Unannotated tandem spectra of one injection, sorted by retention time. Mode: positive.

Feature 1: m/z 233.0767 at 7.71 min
233.0263 (24), 233.0793 (100), 233.1432 (7), 233.2198 (10)

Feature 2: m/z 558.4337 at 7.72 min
87.0433 (6), 167.1058 (6), 191.1265 (6), 209.1550 (8), 210.1522 (10), 227.1140 (6), 227.1665 (100), 228.1616 (16), 258.1822 (6), 261.1378 (6), 299.0490 (7), 394.2527 (6), 411.3475 (6), 555.4443 (11)

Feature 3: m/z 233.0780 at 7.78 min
233.0513 (25), 233.0782 (100), 233.1602 (6), 233.2297 (5)

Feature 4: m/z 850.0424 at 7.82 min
320.9087 (8), 348.9844 (8), 489.3262 (9), 491.3305 (21), 491.3799 (11), 493.3538 (13), 494.3211 (8), 495.3278 (9), 563.9461 (9), 675.9836 (21), 808.0067 (100), 809.0005 (25), 846.5173 (10), 850.0394 (43)

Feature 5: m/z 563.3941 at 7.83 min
165.0907 (9), 207.0993 (39), 207.1343 (100), 208.1386 (11), 249.1448 (8), 251.1278 (20), 265.2509 (26), 266.1430 (7), 267.1567 (17), 281.1351 (13), 283.2638 (19), 298.1378 (49), 561.3684 (6), 563.3887 (75)

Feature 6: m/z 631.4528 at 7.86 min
189.1049 (11), 251.1206 (15), 317.2145 (11), 319.1905 (9), 319.2193 (26), 335.2177 (16), 350.1728 (10), 425.3593 (17), 443.3626 (10), 628.3863 (19), 628.4537 (12), 629.3978 (16), 629.4637 (18), 631.4484 (100)

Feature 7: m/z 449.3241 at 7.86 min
167.0681 (8), 191.1443 (3), 200.1531 (3), 275.2015 (3), 303.1621 (3), 303.2285 (68), 304.2280 (20), 305.2355 (7), 373.2840 (3), 430.3383 (3), 446.3370 (4), 447.2849 (5), 447.3445 (12), 449.3214 (100)

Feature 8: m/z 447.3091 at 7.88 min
171.1283 (9), 185.0774 (8), 221.1218 (8), 287.2057 (12), 303.1545 (14), 303.2260 (100), 304.2135 (22), 331.2576 (8), 409.3537 (12), 410.3565 (9), 445.2017 (8), 445.2920 (20), 445.3646 (43), 447.3115 (23)

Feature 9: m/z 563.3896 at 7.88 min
207.0898 (24), 207.1352 (100), 249.0969 (15), 249.1462 (23), 251.1190 (57), 252.1405 (11), 264.1878 (15), 266.1560 (17), 267.1380 (26), 267.1636 (37), 298.1355 (82), 560.4320 (14), 561.3914 (11), 563.3875 (70)

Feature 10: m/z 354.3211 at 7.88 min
97.0856 (37), 132.0822 (29), 141.0888 (38), 179.1441 (34), 197.1106 (43), 198.1678 (29), 239.2053 (37), 263.1385 (33), 313.2730 (28), 319.2956 (33), 320.2961 (35), 331.2915 (89), 352.2445 (31), 354.3187 (100)

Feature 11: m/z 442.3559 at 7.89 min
93.0739 (53), 100.1188 (57), 107.0907 (64), 155.1384 (49), 199.9568 (47), 204.1107 (60), 213.1237 (79), 219.1612 (52), 257.1542 (66), 264.2347 (63), 367.8114 (47), 407.3565 (99), 423.2961 (100), 423.3473 (85)

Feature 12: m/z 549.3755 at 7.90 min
120.0900 (9), 127.1043 (6), 154.0853 (8), 227.1401 (8), 233.0801 (8), 251.1390 (7), 299.1764 (7), 337.0769 (7), 337.1011 (8), 515.4406 (7), 547.3073 (9), 547.3448 (10), 547.3965 (17), 549.3677 (100)

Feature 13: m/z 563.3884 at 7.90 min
97.1047 (18), 161.1025 (17), 166.0861 (18), 189.0946 (20), 207.1297 (100), 208.0968 (22), 208.1285 (26), 249.1506 (21), 251.1235 (30), 267.1554 (60), 298.0887 (18), 298.1404 (30), 560.4228 (23), 561.3721 (79)

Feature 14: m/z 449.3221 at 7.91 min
97.0986 (12), 109.0708 (13), 145.1058 (13), 177.1374 (12), 187.1489 (15), 289.2115 (14), 303.2341 (35), 304.2393 (12), 409.3146 (12), 429.3333 (16), 431.3599 (15), 447.2953 (26), 447.3391 (37), 449.3240 (100)

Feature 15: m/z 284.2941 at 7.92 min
125.1043 (10), 139.1163 (9), 143.0999 (8), 155.0974 (10), 163.1454 (12), 172.1220 (8), 181.1606 (9), 223.2436 (8), 247.2405 (12), 248.2091 (8), 265.2147 (10), 265.2496 (21), 266.2533 (10), 284.2910 (100)

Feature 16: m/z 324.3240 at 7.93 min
97.0630 (6), 113.0981 (8), 113.1239 (9), 125.1313 (10), 167.1465 (7), 177.1616 (8), 185.1352 (8), 247.2393 (9), 255.1617 (11), 259.8995 (10), 265.2333 (14), 265.2638 (16), 287.1180 (11), 324.3224 (100)

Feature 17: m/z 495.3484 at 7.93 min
111.0795 (19), 113.0617 (16), 137.0825 (18), 173.0984 (25), 201.1315 (18), 223.1441 (18), 255.1251 (25), 261.1144 (16), 289.1957 (17), 295.2413 (17), 388.3621 (17), 455.3539 (16), 493.3496 (43), 495.3484 (100)

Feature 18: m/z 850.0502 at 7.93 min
293.1908 (17), 337.0408 (17), 337.1018 (100), 338.1094 (25), 339.9285 (15), 650.5720 (19), 807.7943 (16), 807.8961 (19), 807.9940 (94), 809.0100 (29), 847.5207 (19), 847.5653 (25), 847.6125 (17), 850.0552 (42)

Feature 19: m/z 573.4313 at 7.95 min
121.1054 (7), 133.0870 (6), 261.0756 (12), 261.1128 (8), 283.1921 (7), 337.0728 (7), 337.1160 (14), 365.1079 (10), 365.1348 (12), 396.3110 (7), 455.3535 (10), 539.4409 (7), 571.4764 (8), 573.4328 (100)

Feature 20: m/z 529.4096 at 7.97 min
95.0845 (6), 172.1001 (5), 175.1469 (5), 193.1200 (5), 199.1564 (5), 208.1330 (5), 238.2143 (5), 381.1700 (5), 449.3472 (8), 455.3472 (5), 510.4442 (5), 526.3669 (5), 527.3639 (7), 529.4077 (100)

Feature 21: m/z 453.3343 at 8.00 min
111.1054 (27), 127.0794 (26), 169.0937 (31), 217.1902 (40), 232.0115 (33), 263.2055 (30), 279.1620 (24), 295.2246 (22), 311.1645 (30), 315.3065 (22), 379.2598 (38), 427.3540 (100), 436.3352 (30), 451.3214 (29)

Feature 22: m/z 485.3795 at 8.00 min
103.0133 (6), 163.0739 (7), 169.0906 (5), 184.1406 (6), 191.0989 (5), 193.0889 (7), 206.1577 (6), 244.1071 (5), 244.1513 (6), 371.2307 (6), 423.2275 (6), 483.2913 (9), 483.3387 (9), 485.3738 (100)

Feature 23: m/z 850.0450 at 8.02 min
166.9854 (11), 175.1511 (12), 249.1952 (10), 294.2281 (16), 451.9655 (12), 523.9584 (17), 541.2678 (12), 675.9997 (19), 808.0120 (100), 809.0096 (30), 809.9995 (13), 847.5220 (14), 847.5944 (22), 850.0528 (43)

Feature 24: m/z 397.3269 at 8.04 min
95.0485 (6), 97.1045 (5), 157.0871 (6), 157.0982 (5), 159.1200 (6), 190.9896 (5), 219.2128 (4), 225.1560 (4), 241.1895 (4), 378.3377 (6), 379.3076 (10), 381.2766 (6), 395.3622 (9), 397.3266 (100)

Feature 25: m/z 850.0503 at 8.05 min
109.1094 (15), 267.1580 (17), 319.9185 (24), 395.3022 (15), 411.9378 (15), 505.3454 (20), 563.9653 (25), 675.9791 (17), 683.6176 (16), 808.0050 (65), 808.9752 (15), 809.0169 (25), 847.5433 (21), 850.0533 (100)

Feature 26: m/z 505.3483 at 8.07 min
115.0767 (4), 119.0876 (6), 145.0937 (4), 165.0768 (5), 215.1183 (5), 219.1094 (6), 221.1232 (5), 274.1624 (4), 465.7765 (5), 486.3986 (5), 489.3398 (6), 503.3303 (7), 503.4672 (4), 505.3503 (100)

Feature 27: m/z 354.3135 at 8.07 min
86.1092 (24), 115.0482 (13), 149.0985 (22), 188.2209 (14), 189.0022 (19), 237.2166 (13), 241.0754 (13), 244.1268 (14), 251.2432 (15), 279.2293 (16), 313.2467 (14), 331.2966 (100), 332.3057 (22), 352.1631 (13)

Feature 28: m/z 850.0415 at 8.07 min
169.0903 (12), 175.9790 (17), 249.1139 (17), 294.2258 (14), 365.1402 (19), 446.3769 (17), 492.2956 (13), 505.3498 (49), 506.3512 (26), 807.8936 (13), 808.0087 (100), 809.0103 (25), 847.4936 (13), 847.5901 (18)

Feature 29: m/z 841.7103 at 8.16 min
193.1491 (4), 195.1066 (4), 197.1520 (3), 252.1164 (3), 401.2266 (4), 401.3426 (58), 402.3466 (9), 413.2306 (5), 441.2671 (5), 441.3741 (100), 442.3746 (36), 443.3929 (7), 838.4843 (4), 839.5881 (5)

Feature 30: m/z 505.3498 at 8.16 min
179.0580 (56), 189.1232 (61), 189.1431 (46), 199.1264 (59), 207.1364 (67), 208.1823 (47), 213.1503 (46), 338.3491 (52), 350.3226 (48), 447.3605 (56), 463.3294 (100), 502.3555 (87), 503.3365 (46), 503.3662 (77)

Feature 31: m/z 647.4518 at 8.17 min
167.0762 (16), 207.0990 (30), 249.1457 (27), 263.1811 (12), 281.1338 (30), 291.1491 (16), 291.1969 (48), 337.1054 (52), 337.2365 (14), 351.1972 (25), 351.2429 (16), 382.1846 (20), 645.4473 (41), 647.4551 (100)

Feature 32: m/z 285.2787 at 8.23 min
95.0879 (97), 97.0601 (75), 97.0880 (80), 97.1057 (77), 143.0705 (53), 173.1428 (61), 181.1056 (45), 209.1564 (100), 241.2017 (64), 251.9557 (28), 260.0269 (80), 281.8809 (61), 283.1476 (52)

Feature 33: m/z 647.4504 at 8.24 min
249.1504 (30), 277.1813 (21), 291.1451 (21), 291.1952 (96), 292.1995 (19), 317.1766 (29), 319.2181 (25), 335.1787 (40), 337.1082 (92), 349.1884 (20), 351.1927 (22), 382.1947 (50), 439.3814 (21), 645.4436 (100)

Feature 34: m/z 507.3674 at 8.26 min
109.0991 (3), 168.1300 (3), 189.1006 (4), 218.0625 (4), 241.1261 (4), 251.1249 (4), 252.1938 (4), 361.2770 (4), 462.3507 (4), 468.3542 (6), 489.4782 (4), 505.3416 (10), 505.3854 (5), 507.3619 (100)

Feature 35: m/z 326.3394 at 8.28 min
127.0431 (10), 213.1042 (6), 214.1262 (7), 235.1357 (9), 253.0693 (9), 256.2537 (15), 263.1899 (9), 264.1926 (7), 270.2973 (11), 285.2592 (7), 289.1809 (8), 303.2633 (7), 308.2319 (9), 326.3374 (100)

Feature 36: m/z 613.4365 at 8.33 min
217.1168 (20), 261.1305 (46), 278.2152 (29), 295.2287 (59), 297.2426 (43), 298.2456 (28), 317.1989 (100), 319.2174 (44), 321.2440 (27), 437.3265 (20), 610.4434 (19), 610.4788 (20), 611.3918 (22), 611.4205 (22)

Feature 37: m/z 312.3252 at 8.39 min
102.0887 (5), 115.1173 (5), 149.0667 (7), 172.1572 (6), 183.1095 (5), 191.1197 (5), 195.1384 (5), 214.2141 (6), 293.2011 (4), 293.2204 (4), 295.2319 (4), 296.2323 (6), 310.2839 (4), 312.3252 (100)

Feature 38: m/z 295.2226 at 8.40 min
91.0476 (20), 121.0605 (22), 151.1076 (22), 165.1676 (31), 179.1096 (18), 181.1570 (18), 193.1694 (35), 216.0728 (20), 259.1724 (23), 277.2079 (100), 278.2102 (20), 279.2375 (39), 293.1635 (26), 293.2008 (20)

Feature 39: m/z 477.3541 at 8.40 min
95.0877 (15), 179.1117 (15), 192.0388 (8), 193.0739 (12), 233.1776 (10), 279.2161 (8), 284.0297 (11), 318.1764 (10), 326.3422 (10), 411.3604 (9), 461.3223 (10), 475.3200 (17), 475.3547 (22), 477.3506 (100)

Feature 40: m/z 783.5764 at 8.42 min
184.0720 (22), 280.2691 (7), 309.2268 (7), 393.1888 (7), 393.2930 (100), 394.2948 (27), 413.2664 (47), 414.2756 (18), 455.3117 (6), 615.5130 (7), 737.5212 (7), 780.5886 (7), 781.5079 (6), 783.5668 (12)

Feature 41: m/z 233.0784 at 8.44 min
188.8984 (9), 233.0807 (100)

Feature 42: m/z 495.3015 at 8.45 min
125.1008 (9), 189.1087 (10), 208.1385 (9), 236.1344 (8), 237.1501 (12), 272.1761 (12), 285.8239 (11), 297.2647 (8), 386.3295 (10), 459.4288 (9), 475.2718 (10), 493.3787 (19), 493.4338 (9), 495.3076 (100)

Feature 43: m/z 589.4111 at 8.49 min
196.0913 (7), 223.1002 (7), 259.2206 (8), 277.2011 (13), 279.2357 (14), 297.2476 (8), 306.2120 (10), 328.2058 (7), 333.1785 (7), 335.1964 (7), 586.4745 (8), 587.3918 (12), 587.4354 (15), 589.4102 (100)

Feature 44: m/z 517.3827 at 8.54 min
120.0797 (12), 125.0673 (10), 188.1102 (12), 260.9234 (11), 261.1433 (47), 262.1418 (16), 264.1879 (9), 287.2083 (15), 299.2555 (9), 485.4205 (13), 496.4305 (9), 515.3430 (14), 515.3979 (13), 517.3847 (100)

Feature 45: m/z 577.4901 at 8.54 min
149.1273 (33), 163.1515 (30), 167.1467 (35), 177.1320 (37), 179.1434 (60), 189.1165 (63), 261.1165 (31), 265.2526 (34), 277.1753 (30), 277.2148 (89), 279.2290 (39), 295.2345 (100), 338.1011 (31), 365.1273 (39)

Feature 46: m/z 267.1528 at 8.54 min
191.1091 (16), 251.1970 (8), 264.8256 (7), 265.1278 (3), 267.1547 (100)

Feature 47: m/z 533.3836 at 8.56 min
163.1141 (10), 182.1387 (10), 190.0852 (10), 217.1547 (11), 251.2143 (16), 253.1469 (10), 275.1273 (13), 278.2209 (12), 403.3638 (10), 420.2029 (10), 530.3776 (10), 530.4265 (11), 531.3550 (37), 533.3770 (100)

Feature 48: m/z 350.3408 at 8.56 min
95.0849 (83), 154.1282 (100), 159.1246 (87), 246.1171 (62), 269.2303 (65), 291.1199 (86), 330.3137 (57), 333.2112 (97)

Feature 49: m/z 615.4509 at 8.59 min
183.1342 (9), 235.1177 (9), 251.2140 (7), 282.1964 (8), 294.2181 (7), 319.2189 (32), 320.2300 (10), 321.2314 (7), 409.3561 (10), 411.3410 (11), 425.3348 (8), 597.5423 (8), 613.4370 (24), 615.4433 (100)

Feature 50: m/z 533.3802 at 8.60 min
133.0851 (4), 192.0571 (5), 213.7828 (4), 230.1415 (4), 238.2241 (5), 245.1725 (4), 247.1557 (4), 258.1819 (4), 259.2109 (6), 516.3778 (4), 531.3336 (5), 531.3996 (5), 531.4459 (4), 533.3816 (100)

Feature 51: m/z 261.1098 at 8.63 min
87.0124 (100), 243.1659 (60)

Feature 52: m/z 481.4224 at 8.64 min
102.0607 (43), 109.1020 (36), 155.1325 (41), 193.1620 (43), 201.1728 (40), 221.2218 (37), 251.1883 (42), 263.2304 (60), 270.1768 (36), 283.0847 (42), 285.2228 (49), 369.0039 (38), 478.4082 (41), 479.3382 (100)

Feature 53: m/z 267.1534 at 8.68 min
141.0984 (26), 154.8777 (14), 193.0629 (14), 239.1832 (25), 249.1537 (33), 249.1862 (15), 265.1794 (15), 265.2651 (5), 267.1535 (100)

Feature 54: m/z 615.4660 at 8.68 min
137.0984 (10), 139.1583 (10), 163.1517 (15), 179.1254 (9), 189.1095 (10), 297.2475 (11), 319.2233 (15), 333.2098 (20), 394.3546 (10), 411.3664 (10), 612.4760 (16), 613.4229 (18), 613.4644 (31), 615.4573 (100)

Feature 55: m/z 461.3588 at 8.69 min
127.1187 (76), 164.1085 (51), 171.1246 (73), 189.0888 (52), 191.1724 (61), 220.1397 (68), 248.0793 (53), 265.1306 (63), 267.2518 (58), 397.3440 (62), 445.3067 (91), 445.3714 (100), 459.2106 (66), 459.2990 (57)

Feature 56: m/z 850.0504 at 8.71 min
180.1488 (12), 207.0916 (10), 224.1599 (8), 563.9528 (12), 676.0024 (15), 696.0034 (10), 808.0030 (100), 808.9812 (15), 809.0282 (20), 846.6331 (11), 847.4948 (13), 847.5698 (21), 847.6073 (27), 850.0550 (34)

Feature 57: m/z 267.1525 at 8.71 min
97.0674 (68), 231.1331 (100), 249.1478 (18), 251.2021 (60)

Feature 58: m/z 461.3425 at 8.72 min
168.1393 (16), 179.0828 (12), 179.1175 (15), 185.1246 (13), 237.1055 (12), 263.2010 (14), 303.2029 (22), 303.2345 (93), 322.2803 (13), 423.1981 (17), 444.3401 (13), 459.2935 (26), 459.3471 (14), 461.3490 (100)

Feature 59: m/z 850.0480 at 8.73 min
337.1012 (9), 365.1057 (10), 533.3655 (9), 583.9861 (11), 655.9727 (10), 668.5695 (13), 685.5677 (10), 807.9141 (21), 808.0080 (100), 809.0239 (15), 835.5502 (9), 846.5850 (12), 847.5449 (20), 850.0488 (17)

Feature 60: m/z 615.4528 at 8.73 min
173.1121 (27), 295.2222 (20), 319.2119 (17), 321.2368 (33), 333.2043 (27), 335.2277 (36), 340.2963 (16), 361.1884 (24), 412.3597 (16), 425.3489 (18), 613.3870 (27), 613.4432 (48), 613.4717 (54), 615.4580 (100)

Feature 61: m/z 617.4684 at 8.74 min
111.0799 (7), 204.1801 (7), 205.2010 (11), 217.1963 (7), 319.2247 (8), 321.2408 (10), 335.2143 (26), 426.3963 (10), 598.4850 (8), 603.4617 (7), 614.4268 (15), 615.4198 (37), 615.4697 (32), 617.4707 (100)

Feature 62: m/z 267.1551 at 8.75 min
98.9881 (24), 153.0944 (15), 251.1869 (21), 267.1589 (100)

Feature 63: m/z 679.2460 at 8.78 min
101.0958 (8), 175.1251 (8), 337.1045 (30), 337.1885 (10), 338.0974 (10), 365.0777 (15), 365.1359 (100), 366.1356 (13), 545.3660 (8), 675.5023 (8), 676.4806 (11), 677.4396 (13), 677.4785 (11), 677.5171 (19)

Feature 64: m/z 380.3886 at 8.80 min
91.0569 (21), 173.1295 (17), 198.1878 (21), 217.1608 (16), 291.1820 (13), 296.2893 (8), 323.1136 (9), 325.3185 (15), 361.3461 (13), 365.1937 (13), 365.2296 (14), 378.2178 (14), 378.3174 (22), 380.3893 (100)

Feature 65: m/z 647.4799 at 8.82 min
225.1164 (28), 335.2154 (33), 337.0700 (31), 337.1092 (100), 337.2882 (21), 339.2873 (23), 353.2742 (38), 629.4982 (31), 644.4028 (21), 644.4492 (21), 644.5381 (21), 645.3918 (25), 645.4634 (83), 645.5172 (43)

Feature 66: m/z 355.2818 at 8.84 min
98.9620 (18), 161.1222 (14), 163.1565 (18), 284.2971 (14), 335.2614 (14), 337.2552 (12), 351.2114 (11), 353.2141 (14), 355.2773 (100)

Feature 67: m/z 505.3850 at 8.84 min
135.0848 (95), 171.1355 (80), 177.1280 (76), 184.1133 (65), 198.1359 (54), 201.1658 (65), 277.2343 (59), 335.3012 (60), 337.0717 (87), 428.3731 (65), 487.4266 (52), 489.4232 (66), 503.3540 (100), 503.4272 (61)

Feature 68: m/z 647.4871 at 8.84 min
193.1620 (11), 221.1046 (12), 263.2451 (12), 290.2558 (12), 327.1674 (14), 337.0956 (44), 339.2907 (16), 353.2597 (12), 391.2350 (17), 532.4041 (11), 644.4669 (23), 645.4667 (35), 645.5358 (14), 647.4859 (100)

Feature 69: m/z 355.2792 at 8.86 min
159.0830 (9), 175.1088 (13), 195.2154 (22), 284.2965 (11), 338.9364 (5), 353.1900 (28), 353.2166 (15), 353.2792 (25), 353.3587 (30), 355.2773 (100)

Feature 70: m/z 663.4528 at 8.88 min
327.0760 (40), 328.0713 (14), 383.1460 (48), 384.1407 (17), 439.2073 (59), 440.2079 (26), 495.2657 (66), 496.2695 (26), 551.3197 (39), 552.3251 (14), 607.3978 (30), 608.3889 (21), 661.4648 (14), 663.4451 (100)

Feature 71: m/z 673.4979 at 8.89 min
123.1101 (6), 195.1374 (7), 227.1317 (8), 245.1189 (6), 337.2598 (8), 343.1647 (7), 411.3565 (7), 417.2256 (7), 425.3816 (8), 447.2996 (7), 465.2653 (6), 545.3760 (8), 671.4838 (37), 673.5039 (100)

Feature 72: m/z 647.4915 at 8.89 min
95.0875 (8), 173.0928 (8), 193.0936 (9), 274.1581 (8), 335.2201 (9), 337.0897 (22), 365.2243 (13), 615.4842 (11), 630.5394 (9), 631.4826 (9), 645.4644 (18), 645.5294 (8), 645.5891 (8), 647.4847 (100)

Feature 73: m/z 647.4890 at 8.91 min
251.1226 (10), 269.1707 (8), 333.2919 (9), 335.2257 (18), 337.0519 (8), 337.1017 (10), 391.2079 (8), 391.2495 (11), 392.2192 (12), 529.3666 (9), 632.5209 (9), 645.4598 (9), 645.4977 (13), 647.4826 (100)

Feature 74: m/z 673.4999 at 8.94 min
211.0734 (5), 251.1798 (5), 271.2433 (4), 289.2083 (5), 335.2255 (7), 340.2999 (5), 357.1174 (5), 357.2913 (7), 375.1798 (4), 523.3104 (5), 655.4852 (4), 670.4922 (6), 671.4890 (17), 673.4968 (100)

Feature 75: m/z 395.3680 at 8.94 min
95.0876 (34), 99.1112 (19), 109.0949 (15), 153.1477 (19), 159.1066 (21), 183.1722 (22), 255.2106 (15), 309.2852 (37), 309.3138 (61), 311.2769 (20), 378.3065 (18), 392.2621 (17), 393.2980 (18), 395.3690 (100)

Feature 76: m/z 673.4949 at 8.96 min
97.0915 (5), 187.1419 (5), 227.1342 (5), 233.1830 (5), 333.1862 (5), 335.2172 (13), 336.1983 (7), 652.6221 (5), 654.5863 (6), 670.5001 (6), 671.4582 (6), 671.5007 (12), 671.5635 (6), 673.5035 (100)

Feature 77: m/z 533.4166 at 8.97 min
91.0551 (38), 114.0896 (45), 149.1242 (36), 164.1347 (32), 185.1454 (40), 259.1732 (37), 262.2536 (33), 276.2223 (34), 324.2929 (34), 329.2019 (33), 497.3932 (47), 531.3648 (100), 531.4221 (34), 531.5648 (32)

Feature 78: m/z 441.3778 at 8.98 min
199.1657 (17), 217.1950 (17), 239.2316 (16), 243.1631 (17), 276.2290 (15), 277.2186 (16), 309.2769 (17), 385.3769 (16), 401.3318 (16), 405.3484 (18), 424.2302 (16), 427.1691 (14), 439.3417 (14), 441.3840 (100)

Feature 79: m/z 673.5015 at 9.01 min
83.0504 (32), 117.0938 (36), 208.1068 (30), 235.1663 (26), 256.1592 (26), 266.2561 (30), 309.1717 (30), 336.2159 (30), 352.2180 (25), 417.1742 (43), 417.2228 (35), 418.2249 (34), 636.4794 (25), 671.4886 (100)

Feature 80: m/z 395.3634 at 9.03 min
83.0851 (58), 107.0883 (64), 108.0866 (54), 133.1110 (81), 136.1165 (95), 163.1506 (81), 175.1006 (80), 177.1629 (100), 235.2336 (91), 255.8068 (59), 269.1938 (81), 301.3050 (74), 366.3102 (60), 393.4185 (69)

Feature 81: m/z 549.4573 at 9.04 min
85.0655 (12), 172.9301 (12), 189.1185 (13), 260.2089 (13), 277.2143 (16), 295.2305 (14), 319.2125 (23), 337.0959 (16), 338.1188 (13), 377.3506 (13), 511.3431 (15), 547.4011 (47), 547.4378 (59), 549.4511 (100)

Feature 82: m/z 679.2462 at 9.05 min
163.0651 (10), 195.1322 (8), 337.1026 (35), 337.1588 (8), 365.1317 (100), 366.0912 (8), 366.1453 (23), 375.2421 (9), 597.9328 (10), 663.4581 (9), 676.4750 (11), 676.5273 (10), 677.4146 (11), 677.5211 (19)

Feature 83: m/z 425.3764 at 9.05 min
93.0723 (59), 95.0901 (44), 147.1098 (40), 162.9802 (53), 175.1540 (44), 189.1660 (45), 205.2008 (41), 215.1669 (67), 231.1940 (65), 293.0956 (56), 295.2134 (54), 366.3766 (46), 387.3814 (44), 423.3744 (100)

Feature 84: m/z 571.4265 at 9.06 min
93.0704 (86), 95.0783 (66), 99.0815 (69), 133.0833 (71), 189.0959 (83), 194.1614 (73), 263.0388 (86), 263.2085 (66), 298.2730 (74), 315.1400 (100), 554.4495 (73), 568.4627 (67), 569.4554 (95), 569.4976 (69)

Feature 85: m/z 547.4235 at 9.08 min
117.0962 (16), 121.1036 (16), 173.1183 (17), 189.1140 (26), 195.1262 (15), 218.1581 (19), 221.1169 (15), 271.1809 (18), 291.1940 (16), 319.2280 (100), 338.1020 (16), 377.3257 (26), 531.4219 (15), 545.4240 (45)

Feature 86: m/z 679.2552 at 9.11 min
91.0550 (7), 101.0736 (6), 308.2090 (6), 315.2971 (7), 337.1095 (31), 338.1063 (22), 365.0047 (9), 365.1331 (100), 366.1352 (28), 399.3022 (8), 663.4738 (7), 677.4151 (8), 677.4584 (10), 677.5225 (30)

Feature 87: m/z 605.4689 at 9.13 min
95.0867 (33), 109.0644 (31), 229.1900 (32), 239.1458 (26), 293.2090 (43), 313.2778 (32), 317.1691 (35), 347.2150 (30), 588.5071 (35), 589.4706 (35), 602.3999 (29), 602.4465 (33), 603.4665 (79), 605.4762 (100)

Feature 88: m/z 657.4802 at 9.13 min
119.0660 (16), 189.1118 (21), 275.1607 (20), 309.2055 (16), 353.1528 (21), 400.2255 (16), 401.2271 (88), 402.2408 (30), 411.3147 (19), 411.3501 (25), 412.3636 (33), 488.3782 (17), 655.4819 (27), 657.4758 (100)

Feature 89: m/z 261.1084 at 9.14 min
259.2422 (6), 261.1082 (100)

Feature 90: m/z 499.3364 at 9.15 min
210.2227 (10), 215.0985 (12), 215.1511 (18), 217.1032 (10), 243.0817 (18), 261.1166 (14), 282.7989 (15), 293.3102 (13), 298.2590 (22), 416.9364 (14), 479.3701 (12), 496.3913 (9), 497.3244 (25), 499.3404 (100)

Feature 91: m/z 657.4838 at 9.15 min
227.1059 (24), 240.0979 (18), 261.2542 (34), 275.1944 (23), 327.2962 (24), 341.1827 (22), 402.2296 (25), 411.3647 (29), 575.4481 (21), 616.8690 (19), 641.4651 (25), 654.5500 (30), 655.4818 (45), 657.4819 (100)

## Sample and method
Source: Homo sapiens
Acquired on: maXis
Preparation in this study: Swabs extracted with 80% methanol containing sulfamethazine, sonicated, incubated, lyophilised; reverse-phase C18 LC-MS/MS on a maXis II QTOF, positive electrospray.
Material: skin swab
Clinical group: deceased
Extract: 80% methanol
Method: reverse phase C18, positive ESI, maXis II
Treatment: decomposition of donor body outdoors
Data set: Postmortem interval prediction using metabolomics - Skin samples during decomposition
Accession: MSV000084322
